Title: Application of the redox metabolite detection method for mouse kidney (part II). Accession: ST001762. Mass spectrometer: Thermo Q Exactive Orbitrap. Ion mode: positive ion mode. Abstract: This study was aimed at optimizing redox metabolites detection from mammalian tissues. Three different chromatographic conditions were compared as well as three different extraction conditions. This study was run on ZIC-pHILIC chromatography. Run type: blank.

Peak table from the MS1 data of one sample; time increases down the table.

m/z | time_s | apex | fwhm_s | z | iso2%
217.107 | 918 | 2.2e4 | 12 | - | -
214.099 | 918 | 1.8e4 | 12 | - | -
535.264 | 919 | 2.5e4 | 21 | - | -
237.169 | 919 | 2.4e4 | 24 | - | -
158.986 | 919 | 2.1e4 | 10 | - | -
448.349 | 921 | 2.2e4 | 21 | - | -
409.183 | 921 | 1.8e4 | 9 | - | -
122.060 | 922 | 2.2e4 | 33 | - | -
210.185 | 922 | 2.1e4 | 10 | - | -
241.191 | 922 | 2.1e4 | 24 | - | -
283.225 | 922 | 1.9e4 | 15 | - | -
362.868 | 922 | 1.9e4 | 12 | - | -
196.105 | 924 | 3.0e4 | 150 | - | -
465.376 | 924 | 2.4e4 | 12 | - | -
257.247 | 924 | 2.0e4 | 18 | - | -
112.095 | 924 | 1.9e4 | 18 | - | -
254.211 | 924 | 1.6e4 | 12 | - | -
154.122 | 925 | 2.9e4 | 88 | - | -
439.220 | 925 | 2.6e4 | 43 | - | -
251.163 | 925 | 2.6e4 | 16 | - | -
124.112 | 925 | 2.4e4 | 9 | - | -
314.146 | 925 | 2.3e4 | 33 | - | -
235.205 | 925 | 2.0e4 | 15 | - | -
332.162 | 927 | 3.3e4 | 96 | - | -
499.204 | 927 | 2.9e4 | 87 | - | -
221.931 | 927 | 2.7e4 | 84 | - | -
200.201 | 927 | 2.6e4 | 30 | - | -
539.163 | 928 | 2.5e4 | 52 | - | -
331.128 | 928 | 2.2e4 | 10 | - | -
208.133 | 930 | 2.5e4 | 42 | - | -
121.039 | 930 | 2.3e4 | 49 | - | -
359.196 | 930 | 2.2e4 | 16 | - | -
313.175 | 931 | 3.0e4 | 46 | - | -
145.122 | 931 | 2.9e4 | 99 | - | -
229.235 | 931 | 2.9e4 | 54 | - | -
213.185 | 931 | 2.3e4 | 12 | - | -
117.066 | 931 | 2.0e4 | 27 | - | -
115.112 | 931 | 1.7e4 | 19 | - | -
379.900 | 933 | 3.1e4 | 18 | - | -
321.913 | 933 | 2.4e4 | 45 | - | -
221.117 | 933 | 2.3e4 | 33 | - | -
550.217 | 934 | 3.2e4 | 91 | - | -
124.040 | 934 | 2.8e4 | 24 | - | -
350.326 | 934 | 2.7e4 | 19 | - | -
184.133 | 934 | 2.7e4 | 84 | - | -
211.108 | 934 | 2.4e4 | 13 | - | -
339.131 | 936 | 3.3e4 | 165 | - | -
217.107 | 936 | 3.0e4 | 85 | - | -
145.985 | 936 | 2.6e4 | 42 | - | -
131.162 | 936 | 2.3e4 | 22 | - | -
269.004 | 936 | 2.2e4 | 24 | - | -
174.149 | 936 | 2.1e4 | 13 | - | -
171.959 | 937 | 2.4e4 | 22 | - | -
278.902 | 937 | 2.3e4 | 24 | - | -
297.217 | 937 | 2.3e4 | 7 | - | -
242.879 | 937 | 2.2e4 | 19 | - | -
556.854 | 937 | 2.1e4 | 12 | - | -
257.247 | 939 | 2.3e4 | 16 | - | -
535.264 | 939 | 2.2e4 | 46 | - | -
225.148 | 940 | 1.8e4 | 24 | - | -
234.967 | 942 | 2.1e4 | 15 | - | -
125.107 | 943 | 3.3e4 | 129 | - | -
259.890 | 943 | 2.6e4 | 12 | - | -
160.133 | 943 | 2.5e4 | 24 | - | -
343.295 | 943 | 2.4e4 | 13 | - | -
162.076 | 943 | 2.3e4 | 7 | - | -
353.934 | 943 | 2.3e4 | 19 | - | -
195.088 | 943 | 2.2e4 | 19 | - | -
367.295 | 943 | 2.0e4 | 15 | - | -
124.040 | 943 | 1.9e4 | 12 | - | -
344.227 | 945 | 2.7e4 | 42 | - | -
327.077 | 945 | 2.3e4 | 18 | - | -
129.102 | 945 | 2.3e4 | 33 | - | -
317.172 | 945 | 2.1e4 | 33 | - | -
122.096 | 946 | 3.1e4 | 13 | - | -
254.211 | 946 | 2.2e4 | 30 | - | -
465.376 | 946 | 2.1e4 | 13 | - | -
131.118 | 948 | 2.6e4 | 7 | - | -
122.060 | 948 | 2.3e4 | 45 | - | -
148.025 | 948 | 2.3e4 | 13 | - | -
217.191 | 949 | 2.9e4 | 37 | - | -
210.112 | 949 | 2.6e4 | 85 | - | -
198.149 | 949 | 2.5e4 | 15 | - | -
379.900 | 949 | 2.3e4 | 10 | - | -
308.279 | 949 | 2.0e4 | 22 | - | -
187.133 | 951 | 2.4e4 | 46 | - | -
440.874 | 951 | 2.1e4 | 15 | - | -
313.309 | 951 | 2.0e4 | 27 | - | -
542.815 | 951 | 1.9e4 | 25 | - | -
234.134 | 952 | 3.1e4 | 133 | - | -
202.933 | 952 | 2.7e4 | 64 | - | -
155.070 | 952 | 2.0e4 | 18 | - | -
419.893 | 952 | 1.9e4 | 6 | - | -
121.101 | 954 | 3.1e4 | 69 | - | -
556.854 | 954 | 2.4e4 | 10 | - | -
242.174 | 955 | 2.5e4 | 51 | - | -
140.107 | 955 | 2.4e4 | 36 | - | -
445.119 | 955 | 2.0e4 | 15 | - | -
158.081 | 955 | 1.8e4 | 15 | - | -
128.070 | 957 | 3.0e4 | 55 | - | -
123.080 | 957 | 2.7e4 | 45 | - | -
278.903 | 957 | 2.6e4 | 25 | - | -
213.185 | 957 | 2.2e4 | 42 | - | -
193.159 | 957 | 2.2e4 | 37 | - | -
612.182 | 958 | 3.0e4 | 217 | - | -
263.910 | 958 | 2.6e4 | 21 | - | -
216.159 | 958 | 2.4e4 | 18 | - | -
150.027 | 958 | 2.4e4 | 15 | - | -
224.185 | 958 | 2.3e4 | 33 | - | -
221.074 | 958 | 2.3e4 | 22 | - | -
403.305 | 958 | 2.3e4 | 12 | - | -
125.060 | 958 | 2.2e4 | 6 | - | -
131.085 | 961 | 3.2e4 | 279 | - | -
168.138 | 961 | 2.8e4 | 81 | - | -
332.185 | 961 | 2.1e4 | 10 | - | -
203.143 | 963 | 3.0e4 | 115 | - | -
448.349 | 963 | 1.9e4 | 16 | - | -
274.893 | 964 | 2.4e4 | 15 | - | -
262.165 | 964 | 2.4e4 | 34 | - | -
155.982 | 964 | 2.4e4 | 37 | - | -
274.959 | 964 | 2.3e4 | 7 | - | -
200.863 | 964 | 2.2e4 | 25 | - | -
178.956 | 964 | 1.9e4 | 7 | - | -
111.117 | 966 | 2.6e4 | 55 | - | -
435.176 | 966 | 2.1e4 | 18 | - | -
257.247 | 967 | 3.0e4 | 19 | - | -
125.038 | 967 | 2.3e4 | 31 | - | -
191.111 | 967 | 1.9e4 | 10 | - | -
75.093 | 967 | 1.8e4 | 19 | - | -
117.066 | 967 | 1.8e4 | 27 | - | -
492.404 | 969 | 2.5e4 | 15 | - | -
145.985 | 969 | 2.5e4 | 30 | - | -
129.102 | 969 | 2.4e4 | 6 | - | -
379.874 | 969 | 2.2e4 | 16 | - | -
439.220 | 969 | 2.0e4 | 6 | - | -
223.980 | 970 | 2.4e4 | 18 | - | -
430.887 | 970 | 2.3e4 | 12 | - | -
353.934 | 970 | 2.2e4 | 6 | - | -
227.200 | 970 | 2.2e4 | 33 | - | -
314.146 | 970 | 2.1e4 | 12 | - | -
240.894 | 970 | 2.0e4 | 18 | - | -
124.112 | 972 | 2.9e4 | 73 | - | -
283.165 | 972 | 2.6e4 | 19 | - | -
221.117 | 972 | 2.6e4 | 12 | - | -
326.146 | 972 | 2.5e4 | 37 | - | -
224.164 | 972 | 2.3e4 | 28 | - | -
247.226 | 972 | 2.0e4 | 7 | - | -
440.875 | 973 | 2.4e4 | 12 | - | -
259.916 | 973 | 2.3e4 | 30 | - | -
159.157 | 973 | 2.2e4 | 7 | - | -
256.165 | 973 | 2.0e4 | 18 | - | -
419.915 | 973 | 1.9e4 | 19 | - | -
263.910 | 975 | 2.9e4 | 34 | - | -
324.828 | 975 | 2.6e4 | 22 | - | -
376.900 | 975 | 2.5e4 | 21 | - | -
444.847 | 975 | 2.3e4 | 40 | - | -
124.040 | 975 | 2.3e4 | 37 | - | -
489.397 | 975 | 2.2e4 | 18 | - | -
437.925 | 976 | 2.4e4 | 12 | - | -
419.893 | 976 | 2.2e4 | 19 | - | -
203.955 | 976 | 2.1e4 | 12 | - | -
332.185 | 976 | 2.0e4 | 19 | - | -
496.870 | 978 | 2.7e4 | 18 | - | -
252.123 | 979 | 3.3e4 | 78 | - | -
305.251 | 979 | 2.7e4 | 33 | - | -
288.253 | 979 | 2.5e4 | 25 | - | -
178.956 | 979 | 2.3e4 | 12 | - | -
224.185 | 979 | 2.2e4 | 13 | - | -
759.220 | 979 | 2.2e4 | 25 | - | -
448.290 | 979 | 2.0e4 | 18 | - | -
121.101 | 981 | 2.5e4 | 18 | - | -
174.149 | 981 | 2.1e4 | 12 | - | -
290.853 | 982 | 1.8e4 | 18 | - | -
440.875 | 984 | 3.2e4 | 25 | - | -
165.091 | 984 | 3.0e4 | 250 | - | -
362.207 | 984 | 2.9e4 | 15 | - | -
322.295 | 984 | 2.8e4 | 30 | - | -
122.096 | 984 | 2.7e4 | 78 | - | -
160.133 | 984 | 2.1e4 | 22 | - | -
107.070 | 984 | 2.0e4 | 34 | - | -
539.163 | 985 | 2.8e4 | 87 | - | -
313.175 | 985 | 2.3e4 | 36 | - | -
121.040 | 985 | 2.1e4 | 18 | - | -
210.170 | 987 | 2.6e4 | 12 | - | -
173.128 | 987 | 2.2e4 | 6 | - | -
494.799 | 987 | 2.1e4 | 30 | - | -
174.947 | 987 | 1.9e4 | 18 | - | -
164.136 | 988 | 2.0e4 | 24 | - | -
182.009 | 988 | 2.0e4 | 9 | - | -
150.027 | 991 | 2.4e4 | 15 | - | -
126.091 | 991 | 2.2e4 | 27 | - | -
329.955 | 993 | 2.3e4 | 63 | - | -
125.060 | 993 | 2.0e4 | 15 | - | -
208.133 | 993 | 1.8e4 | 6 | - | -
229.216 | 993 | 1.8e4 | 10 | - | -
335.944 | 994 | 3.0e4 | 124 | - | -
209.165 | 996 | 3.0e4 | 67 | - | -
204.123 | 996 | 2.7e4 | 27 | - | -
312.900 | 996 | 2.3e4 | 31 | - | -
235.153 | 996 | 1.8e4 | 7 | - | -
125.038 | 997 | 3.1e4 | 99 | - | -
98.096 | 997 | 2.9e4 | 27 | - | -
107.070 | 997 | 2.8e4 | 15 | - | -
124.041 | 997 | 2.2e4 | 15 | - | -
221.074 | 997 | 2.2e4 | 10 | - | -
321.913 | 997 | 2.1e4 | 13 | - | -
556.854 | 997 | 2.0e4 | 34 | - | -
195.974 | 997 | 2.0e4 | 13 | - | -
437.925 | 997 | 1.9e4 | 10 | - | -
290.268 | 999 | 3.1e4 | 165 | - | -
256.165 | 999 | 2.2e4 | 21 | - | -
550.217 | 1000 | 2.5e4 | 36 | - | -
121.101 | 1000 | 2.3e4 | 37 | - | -
288.253 | 1000 | 2.1e4 | 27 | - | -
350.326 | 1000 | 2.0e4 | 10 | - | -
275.943 | 1002 | 2.2e4 | 7 | - | -
189.123 | 1003 | 3.0e4 | 97 | - | -
499.205 | 1003 | 2.7e4 | 48 | - | -
145.170 | 1003 | 2.2e4 | 24 | - | -
250.086 | 1003 | 1.9e4 | 13 | - | -
318.938 | 1005 | 2.5e4 | 9 | - | -
200.201 | 1005 | 2.1e4 | 12 | - | -
195.088 | 1006 | 2.7e4 | 67 | - | -
391.960 | 1006 | 2.4e4 | 46 | - | -
158.137 | 1006 | 2.2e4 | 30 | - | -
236.164 | 1006 | 2.2e4 | 25 | - | -
274.893 | 1006 | 1.8e4 | 10 | - | -
202.144 | 1008 | 3.1e4 | 174 | - | -
314.146 | 1008 | 2.3e4 | 33 | - | -
122.060 | 1008 | 2.2e4 | 24 | - | -
126.053 | 1008 | 1.7e4 | 10 | - | -
332.185 | 1009 | 2.5e4 | 19 | - | -
259.916 | 1009 | 2.4e4 | 19 | - | -
155.070 | 1009 | 2.2e4 | 7 | - | -
536.863 | 1009 | 2.0e4 | 16 | - | -
173.128 | 1011 | 2.8e4 | 13 | - | -
121.040 | 1011 | 2.7e4 | 27 | - | -
251.046 | 1011 | 2.1e4 | 15 | - | -
195.138 | 1012 | 2.3e4 | 42 | - | -
224.164 | 1012 | 2.3e4 | 24 | - | -
173.153 | 1012 | 2.1e4 | 15 | - | -
327.078 | 1012 | 1.8e4 | 9 | - | -
191.128 | 1014 | 2.6e4 | 10 | - | -
445.120 | 1014 | 2.4e4 | 24 | - | -
166.144 | 1014 | 2.1e4 | 13 | - | -
367.911 | 1014 | 2.1e4 | 28 | - | -
256.165 | 1015 | 2.3e4 | 25 | - | -
444.847 | 1015 | 2.2e4 | 18 | - | -
173.165 | 1015 | 2.1e4 | 16 | - | -
257.222 | 1015 | 1.8e4 | 19 | - | -
257.152 | 1017 | 3.0e4 | 10 | - | -
213.185 | 1017 | 2.6e4 | 24 | - | -
150.027 | 1017 | 2.1e4 | 13 | - | -
221.117 | 1017 | 2.0e4 | 18 | - | -
181.159 | 1017 | 2.0e4 | 9 | - | -
247.166 | 1018 | 2.6e4 | 25 | - | -
419.893 | 1018 | 2.4e4 | 28 | - | -
260.149 | 1018 | 2.2e4 | 33 | - | -
245.222 | 1020 | 3.2e4 | 10 | - | -
406.887 | 1020 | 3.0e4 | 34 | - | -
175.112 | 1021 | 3.4e4 | 93 | - | -
471.883 | 1021 | 3.1e4 | 25 | - | -
234.149 | 1021 | 2.8e4 | 19 | - | -
155.982 | 1021 | 2.2e4 | 27 | - | -
237.169 | 1021 | 2.2e4 | 78 | - | -
160.133 | 1021 | 2.2e4 | 36 | - | -
158.081 | 1021 | 2.1e4 | 12 | - | -
460.822 | 1021 | 1.8e4 | 12 | - | -
112.112 | 1023 | 2.4e4 | 30 | - | -
322.295 | 1024 | 2.8e4 | 40 | - | -
347.965 | 1024 | 2.7e4 | 109 | - | -
496.870 | 1024 | 2.2e4 | 18 | - | -
115.112 | 1024 | 2.1e4 | 30 | - | -
400.856 | 1026 | 2.4e4 | 31 | - | -
208.133 | 1026 | 2.0e4 | 16 | - | -
189.148 | 1027 | 3.1e4 | 58 | - | -
173.117 | 1027 | 2.8e4 | 91 | - | -
174.985 | 1027 | 2.2e4 | 31 | - | -
124.040 | 1027 | 1.8e4 | 21 | - | -
198.160 | 1027 | 1.8e4 | 13 | - | -
217.191 | 1029 | 2.7e4 | 37 | - | -
168.138 | 1029 | 2.7e4 | 61 | - | -
419.915 | 1029 | 2.1e4 | 31 | - | -
379.874 | 1030 | 2.3e4 | 45 | - | -
171.959 | 1030 | 1.9e4 | 18 | - | -
126.091 | 1030 | 1.9e4 | 19 | - | -
257.152 | 1032 | 2.9e4 | 42 | - | -
359.196 | 1032 | 2.3e4 | 24 | - | -
174.992 | 1032 | 1.8e4 | 9 | - | -
456.816 | 1033 | 3.4e4 | 231 | - | -
158.137 | 1033 | 2.7e4 | 7 | - | -
74.099 | 1035 | 2.8e4 | 18 | - | -
137.096 | 1035 | 2.6e4 | 22 | - | -
221.117 | 1035 | 1.7e4 | 13 | - | -
556.854 | 1036 | 2.8e4 | 37 | - | -
338.908 | 1036 | 2.6e4 | 64 | - | -
200.201 | 1036 | 2.4e4 | 21 | - | -
151.075 | 1036 | 2.0e4 | 13 | - | -
437.925 | 1038 | 2.7e4 | 13 | - | -
112.095 | 1038 | 2.4e4 | 21 | - | -
344.227 | 1038 | 2.3e4 | 34 | - | -
438.884 | 1038 | 2.3e4 | 10 | - | -
251.164 | 1038 | 2.2e4 | 9 | - | -
403.937 | 1038 | 2.2e4 | 15 | - | -
252.123 | 1039 | 3.0e4 | 57 | - | -
379.900 | 1039 | 3.0e4 | 84 | - | -
405.299 | 1039 | 2.7e4 | 133 | - | -
218.138 | 1039 | 2.4e4 | 12 | - | -
367.295 | 1039 | 2.2e4 | 13 | - | -
236.164 | 1039 | 2.0e4 | 21 | - | -
247.166 | 1039 | 1.9e4 | 9 | - | -
297.925 | 1041 | 2.5e4 | 30 | - | -
191.111 | 1041 | 2.1e4 | 52 | - | -
227.200 | 1041 | 2.1e4 | 9 | - | -
536.862 | 1041 | 2.0e4 | 28 | - | -
434.832 | 1042 | 3.0e4 | 60 | - | -
124.112 | 1042 | 2.4e4 | 43 | - | -
460.822 | 1042 | 2.3e4 | 19 | - | -
195.138 | 1042 | 2.2e4 | 9 | - | -
275.943 | 1042 | 2.2e4 | 36 | - | -
517.429 | 1042 | 2.0e4 | 18 | - | -
263.910 | 1044 | 2.4e4 | 40 | - | -
225.148 | 1044 | 2.4e4 | 18 | - | -
175.119 | 1044 | 2.3e4 | 28 | - | -
314.146 | 1044 | 2.2e4 | 24 | - | -
144.102 | 1044 | 2.2e4 | 21 | - | -
221.074 | 1044 | 1.9e4 | 18 | - | -
235.205 | 1044 | 1.8e4 | 12 | - | -
296.918 | 1044 | 1.7e4 | 18 | - | -
195.088 | 1045 | 2.9e4 | 61 | - | -
499.204 | 1045 | 2.8e4 | 30 | - | -
243.206 | 1045 | 2.7e4 | 28 | - | -
326.146 | 1045 | 2.3e4 | 13 | - | -
278.941 | 1045 | 2.1e4 | 24 | - | -
111.117 | 1046 | 2.5e4 | 180 | - | -
184.144 | 1046 | 2.0e4 | 49 | - | -
182.009 | 1046 | 2.0e4 | 19 | - | -
372.857 | 1048 | 2.7e4 | 102 | - | -
203.143 | 1049 | 3.0e4 | 97 | - | -
235.964 | 1049 | 2.3e4 | 30 | - | -
394.839 | 1049 | 2.2e4 | 15 | - | -
125.060 | 1049 | 2.1e4 | 13 | - | -
300.201 | 1051 | 3.1e4 | 126 | - | -
329.955 | 1051 | 2.7e4 | 58 | - | -
312.227 | 1051 | 2.4e4 | 16 | - | -
391.960 | 1051 | 2.3e4 | 18 | - | -
124.040 | 1051 | 2.3e4 | 42 | - | -
344.227 | 1051 | 1.9e4 | 15 | - | -
121.101 | 1052 | 2.6e4 | 37 | - | -
153.138 | 1052 | 2.4e4 | 15 | - | -
554.814 | 1052 | 2.3e4 | 22 | - | -
173.165 | 1052 | 2.0e4 | 15 | - | -
121.966 | 1054 | 2.3e4 | 19 | - | -
204.159 | 1054 | 2.0e4 | 13 | - | -
208.133 | 1054 | 2.0e4 | 15 | - | -
210.185 | 1054 | 1.9e4 | 9 | - | -
242.175 | 1055 | 2.7e4 | 42 | - | -
353.120 | 1055 | 2.5e4 | 28 | - | -
173.153 | 1055 | 2.2e4 | 15 | - | -
297.217 | 1055 | 2.2e4 | 12 | - | -
107.070 | 1055 | 2.0e4 | 10 | - | -
162.076 | 1055 | 2.0e4 | 7 | - | -
251.046 | 1055 | 1.9e4 | 15 | - | -
158.137 | 1055 | 1.9e4 | 15 | - | -
374.856 | 1055 | 1.8e4 | 13 | - | -
284.867 | 1057 | 2.9e4 | 69 | - | -
137.096 | 1057 | 2.8e4 | 55 | - | -
415.916 | 1057 | 2.5e4 | 19 | - | -
122.060 | 1057 | 2.4e4 | 39 | - | -
193.122 | 1058 | 3.0e4 | 25 | - | -
550.217 | 1058 | 2.6e4 | 55 | - | -
247.226 | 1058 | 2.5e4 | 13 | - | -
224.185 | 1058 | 2.4e4 | 34 | - | -
455.910 | 1058 | 2.3e4 | 13 | - | -
257.247 | 1058 | 2.3e4 | 49 | - | -
305.251 | 1058 | 2.2e4 | 48 | - | -
173.117 | 1060 | 3.0e4 | 33 | - | -
293.934 | 1060 | 2.6e4 | 25 | - | -
213.185 | 1060 | 2.2e4 | 33 | - | -
238.143 | 1060 | 1.9e4 | 18 | - | -
377.934 | 1061 | 2.7e4 | 10 | - | -
217.107 | 1061 | 2.4e4 | 21 | - | -
164.930 | 1061 | 2.3e4 | 30 | - | -
209.165 | 1063 | 2.6e4 | 34 | - | -
275.956 | 1064 | 2.1e4 | 10 | - | -
379.900 | 1066 | 3.1e4 | 42 | - | -
213.215 | 1066 | 2.2e4 | 12 | - | -
124.097 | 1066 | 1.7e4 | 16 | - | -
275.978 | 1067 | 3.3e4 | 199 | - | -
170.925 | 1067 | 3.1e4 | 51 | - | -
154.122 | 1067 | 2.9e4 | 57 | - | -
210.112 | 1067 | 2.7e4 | 45 | - | -
144.102 | 1067 | 2.2e4 | 15 | - | -
137.046 | 1067 | 1.9e4 | 15 | - | -
91.054 | 1067 | 1.9e4 | 10 | - | -
256.175 | 1069 | 2.9e4 | 103 | - | -
123.080 | 1070 | 3.0e4 | 109 | - | -
74.098 | 1070 | 2.7e4 | 15 | - | -
440.837 | 1070 | 2.6e4 | 12 | - | -
256.165 | 1070 | 2.4e4 | 37 | - | -
